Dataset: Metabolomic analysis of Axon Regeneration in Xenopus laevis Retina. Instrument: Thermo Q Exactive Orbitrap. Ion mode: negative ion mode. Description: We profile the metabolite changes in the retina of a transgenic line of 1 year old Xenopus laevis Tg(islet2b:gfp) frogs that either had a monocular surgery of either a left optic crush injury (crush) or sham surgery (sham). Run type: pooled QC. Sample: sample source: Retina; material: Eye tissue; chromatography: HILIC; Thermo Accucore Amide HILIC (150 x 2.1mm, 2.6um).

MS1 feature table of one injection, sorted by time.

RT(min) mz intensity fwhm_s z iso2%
0.13 129.9748 2.3e4 6 - -
0.13 166.8325 2.2e4 6 - -
0.13 300.0968 1.2e4 6 - -
0.13 152.9246 1.1e4 10 - -
0.13 218.8168 1.1e4 6 - -
0.13 264.9347 9.6e3 12 - -
0.13 104.9527 9.4e3 5 - -
0.13 117.0183 8.4e3 4 - -
0.13 259.8164 7.9e3 6 - -
0.13 439.6846 6.7e3 5 - -
0.13 84.9499 6.4e3 8 - -
0.13 246.1248 6.2e3 9 - -
0.13 277.1309 5.5e3 13 - -
0.13 87.7240 5.3e3 4 - -
0.13 118.9297 5.2e3 9 - -
0.17 392.1926 6.4e3 9 - -
0.19 132.8698 1.2e4 8 - -
0.19 170.9435 6.2e3 12 - -
0.20 180.9725 3.6e4 7 - -
0.20 146.9378 2.8e4 4 - -
0.20 128.9586 2.7e4 7 - -
0.20 189.9311 2.2e4 7 - -
0.20 136.9089 1.0e4 4 - -
0.20 116.9274 9.6e3 9 - -
0.20 144.9226 7.1e3 5 - -
0.20 87.7200 5.9e3 6 - -
0.22 137.0082 3.9e4 4 - -
0.22 178.9766 2.8e4 8 - -
0.22 132.8685 2.5e4 5 - -
0.22 248.9606 2.1e4 7 - -
0.22 232.7637 1.5e4 8 - -
0.22 230.7662 1.4e4 5 - -
0.22 235.9261 1.3e4 12 - -
0.22 134.8674 1.3e4 6 - -
0.22 148.9517 5.3e3 5 - -
0.27 107.9927 3.2e4 5 - -
0.27 156.0557 5.5e3 4 - -
0.27 181.8601 5.1e3 4 - -
0.29 169.8344 6.6e3 30 - -
0.31 132.8641 1.6e4 14 - -
0.31 179.8633 6.9e3 12 - -
0.33 194.9881 2.1e4 22 - -
0.34 180.9724 4.7e4 4 - -
0.34 142.8957 3.8e4 9 - -
0.34 248.9606 3.3e4 6 - -
0.34 144.9909 2.2e4 22 - -
0.34 257.8193 1.6e4 6 - -
0.34 255.8222 1.5e4 7 - -
0.34 126.8800 1.3e4 7 - -
0.34 136.9088 1.3e4 4 - -
0.34 316.9481 1.3e4 6 - -
0.34 384.9360 1.0e4 10 - -
0.34 128.8771 9.4e3 7 - -
0.34 172.0917 8.4e3 13 - -
0.34 332.9224 7.9e3 10 - -
0.34 146.9651 7.8e3 20 - -
0.34 238.8582 7.2e3 9 - -
0.34 170.9436 5.6e3 21 - -
0.36 193.8151 2.7e4 7 - -
0.36 68.9944 2.6e4 7 - -
0.36 189.9310 2.0e4 5 - -
0.36 224.8033 1.7e4 6 - -
0.36 191.8546 1.3e4 6 - -
0.36 172.0833 1.1e4 15 - -
0.36 185.8651 8.4e3 5 - -
0.36 156.0557 7.4e3 4 - -
0.36 141.8672 5.4e3 12 - -
0.36 249.0993 5.1e3 6 - -
0.36 306.7725 5.0e3 8 - -
0.36 171.8704 4.4e3 19 - -
0.38 182.8961 2.3e4 3 - -
0.38 102.9557 1.2e4 6 - -
0.38 169.8732 7.8e3 8 - -
0.38 104.9527 5.9e3 5 - -
0.38 146.8910 5.8e3 24 - -
0.38 197.8893 5.2e3 6 - -
0.38 89.0232 4.8e3 5 - -
0.38 105.0182 4.4e3 9 - -
0.40 307.9609 7.0e4 7 1 -
0.40 227.7938 5.0e4 4 1 17
0.40 172.8672 4.7e4 6 - -
0.40 146.9377 4.6e4 6 - -
0.40 123.9010 4.4e4 6 - -
0.40 178.8149 3.8e4 6 - -
0.40 180.9725 3.7e4 3 - -
0.40 232.7637 3.1e4 4 - -
0.40 230.7662 3.0e4 4 - -
0.40 176.8167 2.9e4 6 - -
0.40 234.7614 2.5e4 4 - -
0.40 132.8696 2.4e4 6 - -
0.40 132.8691 2.2e4 8 - -
0.40 258.9161 2.1e4 6 - -
0.40 235.9261 2.0e4 6 - -
0.40 336.8591 1.7e4 4 - -
0.40 231.9316 1.6e4 6 - -
0.40 179.9022 1.4e4 6 - -
0.40 116.9274 1.4e4 6 - -
0.40 188.9326 1.3e4 6 - -
0.40 326.8303 1.3e4 6 - -
0.40 214.8796 1.2e4 6 - -
0.40 186.0014 9.8e3 4 - -
0.40 236.7589 9.2e3 6 - -
0.40 314.7292 8.8e3 4 - -
0.40 316.8013 8.6e3 4 - -
0.40 112.9867 8.6e3 7 - -
0.40 210.8837 8.3e3 7 - -
0.40 335.8623 7.6e3 6 - -
0.40 255.7707 7.4e3 5 - -
0.40 267.7483 6.1e3 5 - -
0.40 181.8603 5.8e3 17 - -
0.40 318.7984 5.5e3 20 - -
0.40 311.9560 5.5e3 12 - -
0.40 253.7728 5.3e3 7 - -
0.40 269.7461 5.3e3 6 - -
0.40 308.7696 5.2e3 12 - -
0.40 135.9119 4.7e3 14 - -
0.40 257.7683 4.3e3 5 - -
0.43 178.9766 2.1e4 10 - -
0.43 178.8798 2.0e4 8 - -
0.45 156.0559 6.1e3 7 - -
0.47 68.9944 2.4e4 5 - -
0.47 138.0046 1.7e4 4 - -
0.48 92.0058 5.0e4 4 - -
0.48 164.0041 3.1e4 5 - -
0.48 193.8151 2.0e4 10 - -
0.48 135.9700 1.5e4 5 - -
0.48 102.9557 8.8e3 4 - -
0.50 180.8991 6.9e4 3 - -
0.50 146.9378 4.3e4 3 - -
0.50 189.9311 3.3e4 3 - -
0.50 129.9749 2.3e4 3 - -
0.50 234.7616 2.3e4 4 - -
0.50 235.9261 1.7e4 4 - -
0.50 136.9089 1.6e4 3 - -
0.50 126.8800 1.6e4 4 - -
0.50 336.8594 1.5e4 4 - -
0.50 325.1848 8.9e3 4 - -
0.50 172.0916 6.6e3 8 - -
0.50 325.8335 4.9e3 9 - -
0.54 158.8700 8.4e3 14 - -
0.54 160.8671 5.6e3 21 - -
0.55 162.9816 6.0e4 9 - -
0.55 123.9010 5.2e4 3 - -
0.55 164.0041 4.8e4 7 - -
0.55 159.8686 4.7e4 16 - -
0.55 142.8957 4.4e4 9 - -
0.55 186.1031 3.6e4 9 - -
0.55 309.9587 2.8e4 6 - -
0.55 107.9927 2.6e4 6 - -
0.55 246.8050 2.5e4 4 - -
0.55 177.8649 2.5e4 9 - -
0.55 138.0046 2.5e4 6 - -
0.55 244.8068 2.4e4 7 - -
0.55 125.8992 2.0e4 10 - -
0.55 135.9700 2.0e4 7 - -
0.55 173.0844 1.8e4 7 - -
0.55 144.8940 1.7e4 12 - -
0.55 312.7315 1.6e4 4 - -
0.55 102.9557 1.5e4 3 - -
0.55 82.9529 1.4e4 4 - -
0.55 125.8981 1.2e4 10 - -
0.55 144.8927 1.2e4 10 - -
0.55 314.7292 1.2e4 9 - -
0.55 172.0842 1.0e4 9 - -
0.55 310.7335 9.7e3 8 - -
0.55 172.0911 9.6e3 12 - -
0.55 229.7909 8.7e3 8 - -
0.55 387.0784 8.3e3 4 - -
0.55 248.8025 8.0e3 8 - -
0.55 156.0559 6.8e3 6 - -
0.55 100.9038 6.7e3 4 - -
0.55 238.9317 6.6e3 14 - -
0.55 118.0136 5.0e3 8 - -
0.55 84.9499 4.7e3 6 - -
0.55 156.8725 4.5e3 12 - -
0.55 231.8292 4.5e3 7 - -
0.55 250.8843 4.1e3 10 - -
0.57 170.8702 7.0e4 4 - -
0.57 180.9725 5.5e4 4 - -
0.57 146.9378 5.2e4 4 - -
0.57 172.8673 4.5e4 4 - -
0.57 232.7637 3.2e4 4 - -
0.57 230.7663 2.8e4 4 - -
0.57 182.8962 2.4e4 5 - -
0.57 258.9162 2.4e4 4 - -
0.57 129.9749 2.3e4 4 - -
0.57 336.8593 1.9e4 6 - -
0.57 234.7616 1.8e4 5 - -
0.57 126.8800 1.6e4 5 - -
0.57 166.8325 1.5e4 5 - -
0.57 316.9483 1.5e4 4 - -
0.57 161.8417 1.4e4 5 - -
0.57 191.8547 1.4e4 5 - -
0.57 326.8304 1.3e4 7 - -
0.57 188.9327 1.3e4 9 - -
0.57 163.8388 1.3e4 5 - -
0.57 214.8797 1.2e4 5 - -
0.57 196.9466 1.2e4 5 - -
0.57 128.8772 1.2e4 10 - -
0.57 179.9022 1.2e4 5 - -
0.57 264.9348 1.1e4 5 - -
0.57 231.9316 1.1e4 5 - -
0.57 172.0836 1.1e4 10 - -
0.57 186.0015 9.5e3 7 - -
0.57 248.8872 9.3e3 5 - -
0.57 335.8625 9.3e3 10 - -
0.57 316.8015 8.9e3 5 - -
0.57 145.9409 8.6e3 12 - -
0.57 197.8894 7.9e3 4 - -
0.57 174.8643 7.8e3 8 - -
0.57 180.8130 7.7e3 10 - -
0.57 384.9360 7.2e3 5 - -
0.57 311.1691 7.1e3 4 - -
0.57 255.7706 6.8e3 5 - -
0.57 168.8749 6.5e3 7 - -
0.57 159.8779 6.2e3 7 - -
0.57 257.9192 6.0e3 7 - -
0.57 127.8964 6.0e3 7 - -
0.57 181.8994 5.6e3 8 - -
0.57 253.7728 5.6e3 5 - -
0.57 238.8583 5.6e3 5 - -
0.57 207.9183 5.4e3 10 - -
0.57 191.9294 5.1e3 25 - -
0.57 171.8704 4.7e3 5 - -
0.57 308.7698 4.4e3 5 - -
0.57 306.7728 4.2e3 7 - -
0.59 178.9767 2.8e4 10 - -
0.61 298.9432 4.4e4 5 1 -
0.61 186.1031 3.0e4 9 - -
0.61 173.0844 1.5e4 8 - -
0.61 107.9927 1.1e4 7 - -
0.61 87.7203 4.5e3 6 - -
0.62 193.8150 1.8e4 4 - -
0.62 148.9517 1.3e4 4 - -
0.62 87.0022 1.3e4 4 - -
0.62 171.8312 8.0e3 5 - -
0.62 158.8699 5.9e3 4 - -
0.64 159.8680 1.8e4 4 - -
0.64 177.8648 1.7e4 8 - -
0.67 265.1481 2.3e4 5 - -
0.67 211.0179 8.3e3 4 - -
0.67 188.9857 5.0e3 4 - -
0.71 190.9280 5.1e4 3 - -
0.71 105.9593 2.1e4 7 - -
0.71 138.0046 1.6e4 12 - -
0.71 224.9708 9.2e3 5 - -
0.71 224.8034 8.9e3 6 - -
0.71 172.0830 5.4e3 7 - -
0.71 156.0559 4.9e3 5 - -
0.73 82.9707 4.6e4 7 - -
0.73 187.0414 3.5e4 6 - -
0.76 138.8592 6.3e4 4 - -
0.76 214.8797 9.4e3 8 - -
0.76 289.7439 8.1e3 5 - -
0.76 222.8112 6.8e3 8 - -
0.76 287.7469 6.3e3 7 - -
0.76 224.8268 5.5e3 8 - -
0.76 260.0990 4.9e3 6 - -
0.78 180.8991 7.8e4 6 - -
0.78 159.8686 5.6e4 7 - -
0.78 230.7662 5.2e4 7 - -
0.78 180.9725 4.7e4 6 - -
0.78 257.8194 4.5e4 4 - -
0.78 164.0041 4.4e4 8 - -
0.78 191.0000 4.3e4 8 1 -
0.78 255.8223 4.2e4 4 - -
0.78 146.9378 4.1e4 6 - -
0.78 180.8780 4.0e4 6 - -
0.78 209.8335 3.9e4 7 - -
0.78 128.9586 3.8e4 6 - -
0.78 248.9606 3.5e4 4 - -
0.78 189.9311 3.2e4 4 - -
0.78 182.8961 3.2e4 4 - -
0.78 135.9700 3.0e4 16 - -
0.78 220.8141 2.8e4 10 - -
0.78 218.8169 2.8e4 8 - -
0.78 178.8149 2.8e4 8 - -
0.78 231.9316 2.3e4 14 - -
0.78 258.9161 2.3e4 4 - -
0.78 191.8546 2.2e4 5 - -
0.78 253.7728 2.2e4 5 - -
0.78 255.7709 2.1e4 6 - -
0.78 241.7579 1.9e4 6 - -
0.78 129.9748 1.9e4 3 - -
0.78 142.8957 1.9e4 4 - -
0.78 185.8651 1.8e4 4 - -
0.78 316.9482 1.8e4 4 - -
0.78 235.9261 1.5e4 6 - -
0.78 259.8165 1.5e4 5 - -
0.78 128.8770 1.5e4 3 - -
0.78 183.8478 1.3e4 4 - -
0.78 239.7603 1.3e4 6 - -
0.78 179.9022 1.3e4 6 - -
0.78 248.8871 1.2e4 4 - -
0.78 257.7683 1.1e4 5 - -
0.78 243.7553 1.1e4 5 - -
0.78 190.0036 1.1e4 22 - -
0.78 488.0752 1.0e4 7 - -
0.78 132.8694 1.0e4 7 - -
0.78 159.8779 9.8e3 5 - -
0.78 264.9348 9.0e3 7 - -
0.78 159.8444 8.6e3 13 - -
0.78 161.8491 8.6e3 4 - -
0.78 141.8671 8.0e3 6 - -
0.78 204.7912 7.9e3 7 - -
0.78 206.7889 7.8e3 7 - -
0.78 203.8440 7.3e3 16 - -
0.78 384.9358 7.3e3 14 - -
0.78 163.8462 7.2e3 4 - -
0.78 296.7438 6.9e3 6 - -
0.78 108.9345 6.5e3 9 - -
0.78 298.7409 6.5e3 10 - -
0.78 146.9651 6.3e3 5 - -
0.78 143.8642 6.1e3 5 - -
0.78 181.8993 6.1e3 4 - -
0.78 245.9474 6.0e3 7 - -
0.78 116.9275 5.9e3 5 - -
0.78 215.0730 5.8e3 14 - -
0.78 208.7862 5.7e3 9 - -
0.78 194.9239 5.7e3 13 - -
0.78 332.9223 5.7e3 16 - -
0.78 179.8413 5.5e3 6 - -
0.78 161.8750 5.5e3 7 - -
0.78 222.8296 5.5e3 8 - -
0.78 118.9297 5.3e3 9 - -
0.78 452.9235 4.9e3 12 - -
0.78 121.9121 4.9e3 6 - -
0.78 177.8442 4.9e3 10 - -
0.78 238.9316 4.8e3 5 - -
0.78 134.8677 4.7e3 8 - -
0.78 231.0709 4.7e3 7 - -
0.78 119.9459 4.6e3 12 - -
0.78 170.9435 4.5e3 6 - -
0.78 117.0183 4.4e3 10 - -
0.78 199.7978 4.1e3 7 - -
0.78 250.8842 4.1e3 6 - -
0.80 188.9326 1.1e4 6 - -
0.80 196.9466 9.2e3 15 - -
0.80 318.7985 7.1e3 7 - -
0.80 132.8698 6.5e3 9 - -
0.80 325.8334 6.1e3 10 - -
0.80 138.9059 5.8e3 6 - -
0.80 145.9409 5.2e3 7 - -
0.80 308.7698 4.4e3 20 - -
0.80 225.8972 4.1e3 14 - -
0.80 326.9037 4.1e3 16 - -
0.83 232.7638 6.4e4 7 - -
0.83 218.0933 5.3e4 8 - -
0.83 221.8003 5.2e4 3 - -
0.83 234.7614 4.8e4 7 - -
0.83 82.9707 3.5e4 7 - -
0.83 128.8771 2.3e4 6 - -
0.83 236.7589 1.6e4 7 - -
0.83 171.8704 1.2e4 7 - -
0.83 160.8453 1.2e4 8 - -
0.83 490.0721 9.5e3 9 - -
0.83 315.8045 5.7e3 9 - -
0.83 217.8654 5.5e3 13 - -
0.83 84.9500 5.1e3 10 - -
0.83 150.0023 5.0e3 16 - -
0.83 182.8738 4.3e3 10 - -
0.83 257.9191 4.3e3 16 - -
0.83 160.8467 4.2e3 7 - -
0.87 224.8033 4.9e4 6 - -
0.88 148.0065 7.6e4 13 1 -
0.88 187.0414 6.5e4 8 - -
0.88 180.8991 6.3e4 12 - -
0.88 325.1846 3.3e4 9 - -
0.88 265.1482 3.1e4 12 1 -
0.88 198.8079 2.9e4 5 1 -
0.88 107.9927 2.6e4 6 - -
0.88 311.1690 2.3e4 7 1 -
0.88 102.9557 1.9e4 4 - -
0.88 186.0450 1.9e4 19 - -
0.88 82.9529 1.6e4 7 - -
0.88 339.2003 1.3e4 9 1 -
0.88 297.1532 1.0e4 10 - -
0.88 105.9593 1.0e4 6 - -
0.88 211.0180 8.3e3 15 - -
0.88 215.8683 7.5e3 13 - -
0.88 104.9527 7.4e3 4 - -
0.88 267.9532 6.4e3 15 - -
0.88 201.0571 4.4e3 16 - -
0.90 157.8716 7.4e4 4 - -
0.90 180.8989 5.2e4 4 - -
0.90 126.8800 3.7e4 5 - -
0.90 146.9378 3.6e4 5 - -
0.90 159.8686 3.0e4 4 - -
0.90 174.8643 2.2e4 15 - -
0.90 336.8593 1.9e4 5 - -
0.90 326.8303 1.6e4 14 - -
0.90 168.8748 1.2e4 13 - -
0.90 185.8449 1.1e4 5 - -
0.90 169.8733 9.0e3 17 - -
0.90 335.8624 7.7e3 13 - -
0.90 316.8013 7.1e3 12 - -
0.90 253.7727 7.0e3 3 - -
0.90 247.8099 6.4e3 6 - -
0.92 186.0014 9.1e3 7 - -
0.94 137.0082 3.7e4 8 - -
